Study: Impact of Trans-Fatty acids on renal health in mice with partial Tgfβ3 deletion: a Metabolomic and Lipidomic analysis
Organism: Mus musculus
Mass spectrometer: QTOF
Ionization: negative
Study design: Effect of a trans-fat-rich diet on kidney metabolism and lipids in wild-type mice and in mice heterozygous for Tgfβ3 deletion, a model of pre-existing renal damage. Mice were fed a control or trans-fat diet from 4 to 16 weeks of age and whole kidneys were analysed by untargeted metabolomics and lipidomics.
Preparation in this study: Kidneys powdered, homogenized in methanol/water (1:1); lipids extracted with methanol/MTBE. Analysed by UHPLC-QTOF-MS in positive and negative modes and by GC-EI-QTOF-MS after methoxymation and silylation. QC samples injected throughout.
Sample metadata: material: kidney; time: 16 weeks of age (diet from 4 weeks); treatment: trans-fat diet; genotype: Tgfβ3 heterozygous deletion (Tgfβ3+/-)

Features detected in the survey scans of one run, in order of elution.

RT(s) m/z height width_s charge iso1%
477 533.024 2.2e3 452 - -
477 745.048 1.2e3 172 - -
477 221.974 1.1e3 43 - -
477 119.010 9.5e2 17 - -
480 449.971 1.8e3 151 - -
482 221.976 9.9e2 15 - -
483 503.067 1.8e3 455 - -
483 451.969 9.6e2 118 - -
484 299.936 3.4e3 184 - -
484 326.904 9.7e2 71 - -
485 725.122 1.9e3 190 - -
485 283.008 1.3e3 82 - -
491 754.077 3.2e3 195 - -
491 420.844 1.3e3 88 - -
492 255.943 1.2e3 37 - -
493 448.976 1.6e3 180 - -
493 835.558 1.1e3 12 1 57
494 948.484 1.2e3 18 - -
496 301.932 1.4e3 147 - -
497 376.951 1.2e3 154 - -
497 176.952 1.0e3 13 - -
497 394.892 1.0e3 125 - -
498 117.931 1.2e3 90 - -
498 947.983 1.1e3 19 1 73
499 221.970 1.0e3 8 - -
502 460.003 2.1e3 442 - -
502 282.011 1.9e3 147 - -
503 311.962 1.1e3 151 - -
508 607.041 1.9e3 444 - -
508 194.923 1.1e3 244 - -
509 755.078 2.1e3 195 - -
509 413.003 1.3e3 441 - -
509 608.039 1.3e3 410 1 42
509 142.897 1.0e3 90 - -
511 182.898 9.5e2 163 - -
512 726.120 1.3e3 195 - -
513 160.842 1.2e3 30 - -
514 672.027 1.2e3 300 - -
515 522.993 1.2e3 151 - -
515 226.967 1.1e3 68 - -
515 193.030 1.1e3 59 - -
516 958.498 1.4e3 10 2 63
517 121.029 9.4e2 50 - -
518 756.076 1.8e3 197 - -
518 295.993 1.6e3 181 - -
521 196.919 1.0e3 46 - -
522 129.976 1.7e3 287 - -
522 523.989 1.3e3 258 - -
523 606.040 3.4e3 438 - -
523 746.045 1.7e3 161 - -
524 369.012 9.7e2 297 - -
524 289.904 9.5e2 10 - -
525 255.944 1.1e3 7 - -
525 371.958 1.0e3 139 - -
525 241.058 9.8e2 72 - -
526 176.979 1.1e3 75 - -
526 292.982 9.6e2 31 - -
527 265.972 2.1e3 474 - -
529 459.005 2.9e3 443 - -
532 370.004 2.2e3 328 1 30
534 147.965 2.8e3 526 - -
534 699.123 1.2e3 198 - -
534 176.950 1.2e3 18 - -
535 357.027 2.0e3 183 - -
536 671.030 1.0e3 307 - -
537 152.900 9.9e2 20 - -
538 956.984 3.5e3 14 2 84
540 465.920 1.0e3 227 - -
544 254.937 3.8e3 260 - -
544 256.953 1.4e3 94 - -
544 386.983 1.1e3 24 - -
545 447.975 3.8e3 261 - -
546 255.941 1.2e3 51 - -
546 804.068 9.8e2 123 - -
548 225.917 1.5e3 177 - -
549 420.850 9.4e2 5 - -
551 293.987 2.5e3 326 - -
551 521.992 2.4e3 254 - -
551 329.958 1.6e3 143 - -
551 437.950 9.7e2 99 - -
552 363.928 1.2e3 140 - -
553 330.953 1.9e3 148 - -
553 596.010 1.9e3 277 - -
553 430.047 1.2e3 254 - -
553 221.974 1.2e3 14 - -
553 818.068 1.1e3 41 - -
554 402.976 1.1e3 150 - -
555 598.008 1.2e3 187 - -
556 256.934 1.7e3 185 - -
556 172.867 1.1e3 190 - -
556 444.021 1.1e3 255 - -
556 820.064 1.0e3 46 - -
557 385.982 4.0e3 453 - -
557 799.141 1.2e3 32 - -
559 971.993 2.0e3 5 2 76
562 226.967 1.4e3 144 - -
562 241.058 1.1e3 233 - -
563 931.943 1.0e3 25 - -
564 320.887 2.2e3 273 - -
564 239.904 1.8e3 67 - -
564 122.931 1.4e3 18 - -
564 299.026 1.2e3 171 - -
564 138.907 9.7e2 18 - -
565 114.989 3.1e3 259 - -
565 564.251 2.8e3 13 - -
565 126.881 2.7e3 604 - -
565 611.320 2.7e3 11 1 41
565 310.931 1.5e3 148 - -
565 94.918 1.5e3 33 - -
565 327.184 1.4e3 234 - -
565 381.233 1.0e3 87 - -
566 485.273 3.8e3 12 1 50
566 495.324 3.7e3 10 1 30
566 531.239 3.0e3 10 1 29
566 304.914 2.9e3 369 - -
566 307.856 2.8e3 447 - -
566 242.944 2.6e3 177 - -
566 514.276 2.5e3 11 1 48
566 528.238 2.2e3 10 - -
566 906.596 2.1e3 13 1 72
566 916.622 2.0e3 14 1 67
566 90.905 1.9e3 39 - -
566 525.239 1.9e3 9 - -
566 861.673 1.7e3 10 1 58
566 426.968 1.7e3 24 - -
566 562.297 1.7e3 13 1 44
566 159.982 1.5e3 77 - -
566 597.305 1.5e3 9 - -
566 793.497 1.3e3 10 1 40
566 950.946 1.2e3 62 - -
566 406.861 1.1e3 30 - -
566 1038.927 1.1e3 48 - -
566 393.172 1.0e3 331 - -
566 648.184 1.0e3 18 - -
566 139.007 1.0e3 11 - -
566 650.181 9.9e2 12 - -
567 930.940 3.9e3 142 - -
567 552.267 3.9e3 13 1 32
567 158.979 3.8e3 240 - -
567 92.920 3.8e3 45 - -
567 136.910 3.4e3 71 - -
567 58.959 2.9e3 263 - -
567 217.861 2.1e3 475 - -
567 173.871 1.8e3 193 - -
567 126.936 1.7e3 14 - -
567 262.859 1.6e3 45 - -
567 530.240 1.5e3 11 - -
567 563.333 1.4e3 13 1 48
567 635.410 1.4e3 10 1 55
567 114.948 1.2e3 25 - -
567 896.568 1.2e3 9 1 74
567 137.899 1.2e3 23 - -
567 128.933 1.2e3 10 - -
567 527.238 1.1e3 11 - -
567 144.992 1.0e3 24 - -
568 93.909 3.9e3 16 - -
568 90.998 2.7e3 29 - -
568 338.874 2.6e3 30 - -
568 473.284 2.4e3 19 1 43
568 529.238 2.1e3 11 - -
568 128.877 2.0e3 21 - -
568 420.844 1.8e3 125 - -
568 288.936 1.4e3 68 - -
568 565.255 1.1e3 11 - -
568 326.904 1.1e3 85 - -
568 294.182 9.5e2 206 - -
569 352.857 3.9e3 33 - -
569 792.493 2.5e3 13 - -
570 218.869 1.7e3 55 - -
570 554.223 1.6e3 17 - -
570 57.951 1.2e3 39 - -
570 209.928 1.2e3 86 - -
570 86.954 1.2e3 12 - -
570 373.046 1.1e3 36 - -
571 235.926 3.4e3 200 - -
571 176.952 1.6e3 29 - -
571 394.892 1.2e3 35 - -
571 150.963 1.0e3 26 - -
571 98.939 9.6e2 59 - -
572 546.189 2.1e3 18 1 31
572 61.989 1.0e3 72 - -
573 152.899 1.0e3 116 - -
574 258.915 9.6e2 99 - -
581 921.598 1.8e3 19 1 50
581 874.589 1.4e3 19 - -
584 920.595 3.8e3 19 - -
584 443.830 9.9e2 220 - -
592 225.005 1.2e3 128 - -
593 180.900 1.8e3 118 - -
594 746.045 1.3e3 95 - -
595 725.122 1.6e3 95 - -
596 311.962 9.8e2 35 - -
597 357.027 1.8e3 157 - -
597 164.895 9.8e2 61 - -
598 226.998 1.8e3 169 - -
598 1066.652 1.5e3 18 - -
599 745.048 1.1e3 248 - -
599 211.021 1.0e3 159 - -
600 503.066 1.6e3 164 - -
600 845.489 1.2e3 15 1 47
601 1067.657 1.0e3 23 1 48
603 844.485 2.6e3 13 - -
603 248.963 1.6e3 191 - -
605 403.048 1.6e3 49 - -
606 180.917 1.6e3 161 - -
607 221.975 1.1e3 5 - -
608 559.237 1.1e3 14 - -
608 188.949 9.8e2 36 - -
609 549.338 2.6e3 12 1 32
609 957.512 1.2e3 20 1 68
610 568.263 2.3e3 14 1 51
610 560.231 1.9e3 12 1 41
610 972.587 1.8e3 15 1 63
610 281.967 1.1e3 157 - -
611 558.233 2.7e3 14 - -
611 858.595 1.6e3 11 1 55
613 176.951 1.1e3 17 - -
614 221.968 1.0e3 8 - -
616 176.979 9.8e2 100 - -
617 170.871 1.1e3 81 - -
619 244.971 9.9e2 14 - -
620 670.029 1.8e3 245 - -
620 1086.678 1.7e3 12 1 72
621 672.027 1.3e3 164 - -
621 326.904 1.3e3 64 - -
623 164.929 1.5e3 439 - -
623 176.951 1.0e3 6 - -
625 744.048 1.7e3 247 - -
625 371.958 9.9e2 63 - -
626 726.118 1.1e3 96 1 66
627 651.104 1.5e3 93 - -
628 596.010 1.9e3 168 - -
628 363.928 1.3e3 153 - -
629 430.007 1.9e3 236 - -
629 151.895 1.0e3 72 - -
631 255.943 1.2e3 86 - -
632 255.010 3.5e3 166 - -
632 356.030 2.9e3 159 - -
633 449.971 2.0e3 156 - -
635 1038.658 3.6e3 12 1 59
635 252.997 3.4e3 169 - -
636 1084.662 3.8e3 12 1 60
636 413.003 1.5e3 247 - -
636 193.030 1.2e3 125 - -
637 283.008 1.1e3 149 - -
639 225.005 1.2e3 187 - -
639 255.941 1.0e3 7 - -
639 258.915 9.5e2 62 - -
640 1271.747 1.9e3 12 1 67
641 1225.741 2.6e3 12 1 68
641 181.926 2.2e3 179 - -
642 447.975 4.1e3 166 - -
643 355.987 1.4e3 213 - -
643 451.969 1.1e3 152 - -
644 800.135 1.4e3 220 - -
644 778.565 1.1e3 14 - -
645 117.931 1.2e3 106 - -
646 732.562 1.2e3 12 1 53
647 799.140 1.6e3 168 - -
647 294.955 9.5e2 74 - -
649 176.952 1.2e3 51 - -
649 237.020 9.9e2 160 - -
653 742.547 3.3e3 15 1 62
653 990.598 1.4e3 14 1 63
653 821.064 1.3e3 156 - -
654 430.048 1.0e3 153 - -
655 743.487 1.1e3 33 - -
656 256.953 1.3e3 54 - -
656 577.086 1.3e3 158 - -
658 172.867 1.2e3 145 - -
659 175.962 9.8e2 41 - -
660 296.992 9.7e2 164 - -
661 801.135 1.1e3 212 - -
663 221.975 1.0e3 20 - -
667 1022.662 3.8e3 12 1 60
667 1136.654 1.7e3 13 1 70
669 1121.580 1.0e3 13 1 87
671 818.066 2.2e3 238 1 71
671 104.929 1.0e3 220 - -
671 316.948 9.5e2 222 - -
672 262.859 1.2e3 116 - -
672 402.976 1.2e3 162 - -
675 940.569 1.2e3 14 1 65
675 176.954 9.6e2 15 - -
676 762.570 9.7e2 9 1 53
677 339.988 2.5e3 240 - -
677 892.480 1.1e3 27 - -
678 846.500 3.0e3 15 1 59
678 865.502 1.1e3 36 1 59
679 176.952 1.3e3 5 - -
680 891.477 2.2e3 33 - -
681 881.524 2.4e3 31 1 49
681 627.499 1.5e3 11 1 40
682 293.987 2.9e3 241 - -
682 815.543 1.5e3 32 - -
682 949.509 1.1e3 20 - -
682 369.012 9.4e2 154 - -
683 876.499 1.7e3 28 - -
683 959.526 1.5e3 14 1 74
684 686.532 2.2e3 24 - -
684 841.501 1.8e3 18 1 48
684 893.481 1.0e3 22 - -
685 974.602 2.2e3 15 1 60
685 797.516 1.7e3 30 - -
685 735.521 1.4e3 26 1 53
685 861.615 1.1e3 21 - -
686 890.473 2.3e3 31 - -
686 875.507 1.1e3 28 - -
687 820.064 1.8e3 223 - -
689 221.975 1.1e3 15 - -
690 817.501 3.4e3 42 1 60
691 760.558 3.7e3 12 1 46
691 130.888 1.1e3 47 - -
691 386.983 1.1e3 133 - -
692 714.553 2.2e3 11 1 43
692 860.610 1.8e3 20 - -
693 793.502 3.5e3 43 1 53
694 376.951 1.3e3 144 - -
695 299.936 3.7e3 160 - -
695 465.920 1.3e3 214 - -
695 340.985 1.2e3 247 - -
696 554.480 1.9e3 10 1 39
697 819.505 9.5e2 42 - -
698 429.048 2.5e3 157 - -
699 166.866 1.5e3 257 - -
699 97.932 9.8e2 36 - -
701 370.003 2.5e3 244 1 36
701 522.993 1.2e3 161 - -
702 460.002 2.1e3 244 1 27
703 164.895 9.4e2 123 - -
704 765.575 2.2e3 26 1 51
706 102.934 2.4e3 288 - -
708 763.560 3.0e3 20 - -
708 295.993 1.7e3 249 - -
709 523.989 1.6e3 154 - -
711 879.088 1.1e3 133 - -
711 218.886 1.1e3 29 - -
711 326.904 9.7e2 80 - -
712 255.942 1.2e3 147 - -
713 597.011 1.0e3 158 - -
714 129.867 1.0e3 159 - -
715 352.866 2.0e3 6 - -
716 855.502 1.9e3 21 1 56
717 301.932 1.6e3 212 - -
717 878.087 1.3e3 201 - -
717 226.966 1.2e3 48 - -
719 671.030 9.9e2 169 - -
720 804.530 1.3e3 21 - -
720 150.963 1.2e3 17 - -
720 717.470 1.0e3 35 - -
722 330.953 2.1e3 155 1 29
722 448.976 1.5e3 167 - -
723 365.922 1.1e3 64 - -
724 748.514 1.6e3 37 - -
724 831.503 1.3e3 31 - -
725 746.045 1.3e3 49 - -
725 746.505 1.2e3 29 - -
725 880.085 1.0e3 200 1 64
726 289.907 9.8e2 145 - -
727 698.557 1.8e3 13 1 38
727 256.938 1.6e3 9 - -
727 812.548 1.2e3 14 - -
729 625.107 9.5e2 202 - -
732 521.992 2.8e3 156 - -
732 352.860 2.4e3 197 - -
732 597.485 2.4e3 15 1 46
732 248.963 1.6e3 72 - -
732 180.899 1.4e3 15 - -
733 669.383 3.5e3 20 1 54
733 570.466 2.2e3 14 1 40
733 772.566 1.3e3 20 - -
733 681.418 9.7e2 17 - -
734 534.490 3.3e3 14 1 36
734 659.353 9.7e2 17 - -
735 745.501 1.8e3 31 - -
735 378.919 1.2e3 215 - -
735 377.949 1.1e3 156 - -
736 771.565 2.5e3 18 - -
736 693.471 1.6e3 23 - -
736 598.008 1.2e3 160 - -
736 262.859 1.1e3 98 - -
737 798.528 2.4e3 24 - -
737 650.458 1.1e3 20 - -
738 256.935 1.9e3 166 - -
739 459.004 3.4e3 242 - -
739 311.962 1.1e3 212 - -
741 806.530 1.0e3 36 - -
742 680.415 3.4e3 21 - -
742 867.518 2.4e3 32 - -
743 648.482 1.1e3 19 - -
743 889.117 1.0e3 72 - -
744 534.020 1.8e3 239 - -
744 110.982 1.6e3 36 - -
744 221.975 9.9e2 10 - -
745 945.509 3.1e3 27 - -
745 743.486 1.6e3 45 - -
745 1019.513 1.4e3 30 - -
745 327.958 1.1e3 50 - -
745 846.486 1.0e3 18 - -
746 983.462 2.3e3 28 - -
